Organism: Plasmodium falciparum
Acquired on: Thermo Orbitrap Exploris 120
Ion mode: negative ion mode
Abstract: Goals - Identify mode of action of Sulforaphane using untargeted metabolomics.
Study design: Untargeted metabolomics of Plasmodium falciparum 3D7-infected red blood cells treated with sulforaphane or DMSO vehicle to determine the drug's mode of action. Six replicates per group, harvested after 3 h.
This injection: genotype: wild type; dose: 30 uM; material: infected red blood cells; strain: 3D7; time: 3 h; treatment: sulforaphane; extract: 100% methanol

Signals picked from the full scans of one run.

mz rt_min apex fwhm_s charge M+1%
847.655 6.13 1.3e6 15 1 55
818.556 6.13 9.7e5 19 1 53
873.671 6.14 4.8e6 15 1 52
729.521 6.16 1.6e7 7 1 39
743.537 6.16 1.1e7 7 1 33
757.552 6.16 4.2e6 7 1 43
385.173 6.16 3.3e6 5 1 13
399.188 6.16 9.1e5 7 1 23
81.059 6.16 7.9e5 8 - -
451.329 6.17 2.1e8 5 1 24
513.329 6.17 6.6e7 5 1 23
487.306 6.17 1.8e7 6 1 23
371.157 6.17 4.7e6 4 1 13
199.090 6.17 2.8e6 5 2 26
837.571 6.17 1.8e6 4 - -
248.080 6.17 1.6e6 6 2 28
713.474 6.17 1.6e6 15 1 36
689.462 6.17 1.3e6 4 - -
225.161 6.19 1.2e8 4 1 12
677.497 6.19 1.2e8 4 1 41
385.234 6.19 7.4e7 5 1 19
739.498 6.19 6.8e7 4 1 38
178.067 6.19 3.4e7 4 - -
185.075 6.19 2.7e7 4 2 16
192.083 6.19 1.5e7 4 2 12
237.124 6.19 1.2e7 5 1 12
181.992 6.19 1.2e7 4 - -
391.285 6.19 8.9e6 4 1 24
615.239 6.19 6.8e6 4 1 29
115.076 6.19 6.1e6 4 - -
611.403 6.19 5.7e6 5 1 38
75.278 6.19 5.7e6 4 - -
522.284 6.19 4.6e6 4 1 27
357.141 6.19 4.3e6 4 - -
634.327 6.19 4.0e6 4 1 34
517.319 6.19 3.7e6 4 - -
753.514 6.19 3.7e6 4 1 34
527.345 6.19 3.5e6 4 1 19
82.167 6.19 3.3e6 4 - -
242.176 6.19 3.2e6 4 - -
599.320 6.19 3.2e6 4 1 28
524.326 6.19 3.1e6 4 - -
179.065 6.19 2.9e6 4 - -
452.279 6.19 2.4e6 4 1 23
164.900 6.19 2.3e6 4 - -
75.390 6.19 2.2e6 4 - -
162.903 6.19 2.2e6 4 - -
101.061 6.19 2.0e6 4 - -
186.073 6.19 1.9e6 4 - -
91.022 6.19 1.7e6 41 - -
478.294 6.19 1.7e6 4 1 30
480.310 6.19 1.6e6 4 1 18
531.335 6.19 1.5e6 4 - -
313.119 6.19 1.4e6 3 - -
667.924 6.19 1.3e6 4 - -
214.145 6.19 1.3e6 4 - -
193.080 6.19 1.2e6 3 - -
171.066 6.19 1.2e6 4 - -
556.325 6.19 1.2e6 4 - -
82.279 6.19 1.1e6 4 - -
418.251 6.19 1.0e6 3 - -
275.186 6.19 1.0e6 4 - -
154.087 6.19 9.4e5 4 - -
173.082 6.19 8.6e5 5 - -
226.158 6.19 8.5e5 4 - -
903.666 6.19 8.2e5 3 - -
597.305 6.19 7.9e5 4 - -
201.077 6.19 7.9e5 5 - -
353.049 6.21 2.0e7 4 1 18
121.030 6.21 1.2e7 4 1 7
805.386 6.21 6.8e6 4 1 47
524.300 6.21 3.2e6 4 1 30
187.061 6.21 1.1e6 4 - -
1031.554 6.21 1.1e6 3 - -
298.190 6.21 1.0e6 4 2 35
525.235 6.21 7.8e5 3 - -
528.268 6.22 1.3e7 4 1 25
75.009 6.22 1.2e7 6 1 2
474.236 6.22 7.4e6 4 1 24
138.056 6.22 2.1e6 5 1 5
597.387 6.22 1.8e6 4 1 30
470.254 6.22 1.1e6 5 1 42
577.328 6.22 1.1e6 4 - -
190.054 6.22 1.0e6 4 - -
514.324 6.24 6.0e6 108 1 31
75.009 6.30 1.0e7 5 - -
75.009 6.34 8.8e6 5 - -
91.022 6.34 1.2e6 5 - -
91.022 6.45 1.4e6 28 - -
75.009 6.52 5.5e6 5 - -
75.009 6.60 4.2e6 12 - -
94.981 6.66 1.1e6 47 - -
91.022 7.12 1.4e6 35 - -
166.054 7.13 1.5e6 99 - -
94.981 7.15 1.4e6 67 - -
237.091 7.21 1.3e6 5 - -
371.219 7.30 3.5e6 25 1 19
89.024 7.44 1.1e6 74 - -
563.312 7.47 9.6e5 15 1 30
267.066 7.53 1.2e6 18 1 9
91.022 7.54 1.2e6 5 - -
128.035 7.54 8.5e5 8 - -
915.596 7.66 2.7e6 49 - -
91.022 7.66 1.4e6 6 - -
128.035 7.71 2.5e6 8 - -
91.022 7.73 1.2e6 5 - -
89.024 7.74 2.8e6 16 - -
251.071 7.74 8.0e5 15 - -
415.183 7.76 2.8e6 16 1 18
128.035 7.77 3.3e6 4 - -
653.282 7.79 3.1e6 17 1 27
691.434 7.79 1.0e6 70 - -
164.072 7.83 1.2e6 12 1 10
89.024 7.86 1.9e7 5 - -
89.024 7.89 2.4e7 5 - -
89.024 7.95 3.1e7 6 1 3
535.291 7.95 2.4e6 16 1 25
89.024 7.98 3.2e7 11 1 3
128.035 7.98 5.8e6 13 - -
485.192 8.03 1.4e6 16 1 19
135.031 8.03 1.0e6 12 - -
89.024 8.06 2.5e7 4 - -
128.035 8.06 1.3e7 5 - -
128.035 8.18 1.8e7 7 1 5
130.087 8.18 2.1e6 4 - -
237.091 8.24 2.2e8 24 1 9
951.388 8.24 1.2e6 27 1 42
238.089 8.24 1.0e6 22 - -
475.190 8.26 3.5e7 28 1 17
689.428 8.26 1.8e7 71 - -
713.289 8.26 1.4e6 32 - -
76.604 8.26 8.5e5 8 - -
130.087 8.27 4.0e6 11 1 6
237.084 8.30 1.7e6 15 - -
130.087 8.33 3.7e6 4 - -
237.099 8.35 1.7e6 23 - -
146.046 8.40 1.0e6 8 - -
237.084 8.41 8.6e5 7 - -
690.431 8.43 6.6e6 72 - -
94.981 8.43 1.3e6 24 - -
76.604 8.43 8.6e5 6 - -
547.317 8.43 8.3e5 23 1 27
89.024 8.44 3.9e6 16 - -
497.172 8.52 1.1e6 11 1 19
448.179 8.55 1.6e6 14 - -
620.272 8.55 1.1e6 10 1 25
916.599 8.56 1.4e6 15 - -
146.046 8.58 3.3e6 16 1 5
382.173 8.61 2.4e6 13 1 16
130.087 8.62 3.4e6 16 - -
489.303 8.65 1.2e6 25 - -
225.161 8.70 3.9e6 32 - -
513.329 8.70 1.7e6 25 - -
166.054 8.71 1.9e6 29 - -
94.981 8.71 1.7e6 33 - -
451.329 8.73 5.6e6 25 - -
487.306 8.73 3.8e6 25 1 25
743.537 8.73 2.4e6 26 - -
729.521 8.74 3.5e6 26 1 42
757.552 8.76 9.0e5 26 1 48
744.539 8.78 9.5e5 25 1 19
171.066 8.79 7.9e5 16 1 10
569.265 8.82 1.2e6 10 1 32
332.146 8.90 1.7e6 15 1 14
91.022 8.93 1.4e6 70 - -
694.193 8.93 8.0e5 27 1 34
91.022 9.06 1.4e6 13 - -
577.328 9.06 9.8e5 19 - -
483.105 9.08 5.2e7 17 1 20
306.077 9.08 3.5e7 17 1 10
967.217 9.08 3.7e6 16 1 42
272.089 9.08 8.2e5 16 1 11
152.535 9.10 1.5e6 10 - -
152.535 9.14 1.2e6 5 - -
94.981 9.28 1.7e6 14 - -
514.325 9.31 2.8e7 32 1 26
740.493 9.31 3.8e6 17 1 39
91.022 9.31 1.4e6 21 - -
89.024 9.49 2.0e6 43 - -
451.329 9.55 5.1e6 58 1 26
94.981 9.55 2.0e6 18 - -
513.329 9.57 1.6e6 57 - -
487.306 9.58 3.9e6 49 - -
743.537 9.58 2.1e6 56 - -
116.929 9.58 8.9e5 4 - -
488.309 9.63 9.9e5 48 - -
729.521 9.64 3.3e6 54 1 42
116.072 9.64 2.2e6 14 1 5
489.303 9.64 1.3e6 48 1 26
290.088 9.67 1.3e6 17 1 11
757.552 9.67 8.5e5 53 - -
166.054 9.71 1.6e6 38 - -
177.040 9.72 2.6e6 20 - -
569.265 9.75 3.0e6 5 1 34
116.929 9.75 1.5e6 4 - -
194.906 9.75 9.6e5 4 - -
253.086 9.78 1.3e6 17 1 8
245.043 9.81 1.2e6 16 1 6
114.056 9.81 1.1e6 13 1 5
629.377 9.81 9.7e5 21 1 31
744.539 9.81 9.0e5 55 - -
94.981 9.86 2.3e6 27 - -
287.052 9.93 1.2e6 16 1 10
325.115 10.03 1.6e6 14 1 13
383.114 10.03 1.4e6 15 1 13
179.056 10.04 3.5e6 6 - -
135.030 10.06 3.5e6 18 1 4
376.136 10.09 1.3e6 14 1 15
180.067 10.12 1.9e6 14 1 8
179.056 10.18 5.9e6 13 1 6
165.019 10.19 1.1e6 44 - -
246.062 10.22 2.4e6 15 1 10
346.056 10.32 5.7e6 15 1 10
194.906 10.32 9.4e5 4 - -
121.041 10.33 1.4e6 5 - -
540.054 10.38 7.8e6 16 1 15
662.102 10.39 2.4e7 16 1 24
73.568 10.39 1.2e6 12 - -
993.657 10.41 2.5e6 13 2 86
121.041 10.42 2.0e6 15 1 6
194.906 10.45 1.0e6 7 - -
165.019 10.51 1.3e6 7 - -
231.099 10.56 2.5e6 9 1 9
471.105 10.57 1.7e6 13 1 14
89.024 10.61 1.6e6 42 - -
166.054 10.64 9.1e5 44 - -
514.325 10.65 5.3e6 18 1 25
245.078 10.65 1.2e6 14 1 9
569.265 10.68 1.1e6 7 1 33
663.086 10.68 9.6e5 13 1 26
116.929 10.70 1.0e6 6 - -
94.981 10.73 2.7e6 61 - -
165.019 10.74 1.8e6 22 1 8
275.089 10.77 3.2e6 13 1 11
196.054 10.77 8.4e5 14 1 18
385.116 10.79 1.3e6 11 1 13
370.140 10.79 1.3e6 10 - -
291.200 10.79 1.2e6 27 1 19
217.048 10.79 1.1e6 12 - -
181.072 10.80 1.2e7 15 1 6
371.137 10.80 5.2e6 11 1 12
459.263 10.80 2.1e6 14 1 19
277.184 10.80 1.8e6 26 1 15
473.279 10.80 1.4e6 13 1 23
249.055 10.82 1.9e6 12 1 8
165.040 10.83 1.7e6 17 1 7
635.143 10.88 1.4e6 11 1 23
306.076 10.89 6.2e7 15 1 11
613.160 10.89 4.4e6 11 1 21
231.062 10.89 3.4e6 12 1 8
328.058 10.89 1.2e6 16 - -
188.056 10.94 1.2e6 15 1 8
91.022 10.95 1.5e6 18 - -
146.046 10.95 8.4e5 4 - -
261.073 10.97 2.2e7 11 1 10
96.970 11.00 3.0e6 5 - -
489.143 11.00 9.0e5 8 1 15
118.051 11.06 1.4e6 10 1 4
182.059 11.08 2.5e6 9 - -
96.970 11.09 8.5e6 4 - -
244.059 11.09 3.6e6 12 1 6
98.967 11.09 1.4e6 4 - -
78.959 11.09 1.2e6 13 - -
246.062 11.12 8.5e6 17 1 10
146.046 11.14 1.2e7 4 - -
134.895 11.14 8.7e6 6 - -
247.094 11.14 3.2e6 15 1 9
136.892 11.14 2.7e6 9 - -
135.895 11.14 8.1e5 13 - -
168.043 11.17 2.8e6 12 1 4
89.024 11.17 1.8e6 7 - -
132.868 11.17 1.2e6 10 - -
197.808 11.18 4.1e7 6 1 2
195.811 11.18 3.2e7 6 - -
201.802 11.18 4.4e6 4 1 2
218.035 11.18 3.5e6 11 1 6
193.816 11.18 1.6e6 6 - -
169.834 11.18 7.8e5 30 - -
128.035 11.20 1.6e6 5 - -
383.100 11.21 9.4e5 12 - -
329.112 11.24 1.1e6 10 1 15
134.895 11.26 6.9e6 6 - -
128.035 11.26 2.1e6 4 1 6
94.981 11.26 1.4e6 8 - -
195.051 11.27 1.7e7 19 1 6
146.046 11.29 6.4e7 9 1 5
215.033 11.30 2.8e7 25 1 6
171.006 11.30 7.1e6 4 - -
128.035 11.30 2.8e6 5 1 5
102.056 11.30 1.4e6 12 1 4
132.868 11.30 1.1e6 26 - -
315.081 11.30 9.6e5 10 1 13
98.967 11.32 5.1e6 14 - -
89.024 11.33 2.3e6 9 - -
94.981 11.33 1.5e6 8 - -
487.306 11.35 4.5e7 41 1 26
713.474 11.35 1.6e7 20 1 40
217.030 11.35 9.8e6 7 - -
371.219 11.35 5.5e6 24 1 18
385.234 11.35 3.9e6 23 1 19
293.176 11.35 3.6e6 26 1 17
426.022 11.35 1.9e6 14 1 10
277.184 11.35 1.7e6 22 1 14
421.211 11.35 1.6e6 23 - -
429.058 11.35 1.3e6 11 1 9
329.153 11.35 1.1e6 23 1 18
291.200 11.35 1.1e6 24 1 19
523.077 11.35 1.0e6 11 1 16
171.006 11.36 1.6e7 5 1 3
318.060 11.36 1.4e6 8 1 7
322.055 11.36 1.4e6 24 - -
78.959 11.36 8.9e5 8 - -
298.070 11.39 1.4e7 11 1 9
96.970 11.39 1.3e7 12 1 1
89.024 11.39 2.8e6 5 - -
343.020 11.39 9.7e5 9 - -
132.030 11.41 1.3e7 4 - -
134.895 11.41 1.0e7 3 - -
162.839 11.41 4.9e6 4 1 2
160.842 11.41 4.5e6 5 - -
145.062 11.41 3.6e6 5 - -
136.892 11.41 3.3e6 4 - -
117.019 11.41 2.0e6 10 - -
135.895 11.41 1.1e6 4 - -
194.906 11.41 8.1e5 4 - -
197.808 11.42 4.3e7 5 1 2
195.811 11.42 3.4e7 4 - -
201.802 11.42 4.3e6 5 - -
193.816 11.42 1.9e6 3 - -
112.986 11.42 1.1e6 26 - -
237.124 11.44 1.0e6 29 - -
275.054 11.44 8.6e5 27 1 11
606.075 11.46 3.0e6 13 1 20
243.099 11.47 2.6e6 13 1 11
304.044 11.47 7.9e5 7 - -
323.029 11.50 8.4e6 12 1 9
261.138 11.50 3.1e6 30 1 13
132.030 11.52 4.1e7 6 1 4
134.895 11.53 8.6e6 10 - -
88.040 11.53 1.4e6 8 - -
132.030 11.56 4.1e7 6 - -
261.038 11.56 2.1e6 9 - -
94.981 11.56 1.7e6 4 - -
259.022 11.56 1.2e6 11 - -
165.019 11.56 9.5e5 39 - -
89.024 11.58 3.3e6 45 - -
287.050 11.58 2.5e6 10 1 8
584.367 11.58 1.3e6 8 1 31
232.046 11.58 1.2e6 9 1 9
197.808 11.59 4.5e7 4 - -
195.811 11.59 3.5e7 4 - -
199.805 11.59 2.2e7 4 1 2
136.892 11.59 3.9e6 4 - -
193.816 11.59 1.8e6 4 - -
135.895 11.59 1.1e6 4 - -
198.808 11.59 9.1e5 4 - -
131.046 11.62 9.8e5 5 - -
347.040 11.65 8.9e5 12 1 10
94.981 11.73 2.8e6 16 - -
286.079 11.73 1.2e6 19 - -
131.046 11.74 3.9e6 8 1 4
229.083 11.74 3.4e6 13 - -
147.030 11.77 1.3e6 5 1 7
514.324 11.81 5.7e6 22 1 26
117.019 11.81 2.7e6 9 1 4
225.161 11.81 2.5e6 34 1 14
569.265 11.82 1.3e6 4 1 30
116.929 11.82 9.8e5 4 - -
117.019 11.85 2.9e6 8 - -
147.030 11.85 1.8e6 8 - -
739.498 11.87 9.3e5 22 - -
140.012 11.88 2.7e6 13 1 2
94.981 11.88 2.6e6 13 - -
513.330 11.88 2.3e6 22 - -
677.497 11.88 2.3e6 22 - -
194.906 11.88 1.9e6 7 - -
228.932 11.90 1.1e6 9 - -
740.493 11.90 8.1e5 20 1 41
451.329 11.93 8.4e6 25 1 25
678.501 11.93 9.0e5 22 1 25
531.255 11.94 5.5e6 18 1 26
757.424 11.94 7.8e5 15 1 40
104.035 11.99 1.3e6 4 - -
400.868 12.02 2.6e6 9 1 5
440.860 12.02 9.6e5 10 1 5
367.882 12.02 8.8e5 7 1 7
347.886 12.02 8.4e5 8 - -
612.797 12.02 8.1e5 7 1 9
104.035 12.05 2.0e6 4 1 3
96.970 12.06 4.0e6 4 - -
78.959 12.08 1.9e6 4 - -
96.970 12.19 1.8e7 5 - -
78.959 12.19 4.4e6 9 - -
118.952 12.19 2.6e6 14 - -
238.910 12.19 1.1e6 10 - -
216.928 12.19 1.0e6 9 - -
116.929 12.19 8.1e5 6 - -
136.962 12.20 1.6e6 14 - -
260.892 12.20 1.4e6 11 - -
162.960 12.22 2.2e6 6 - -
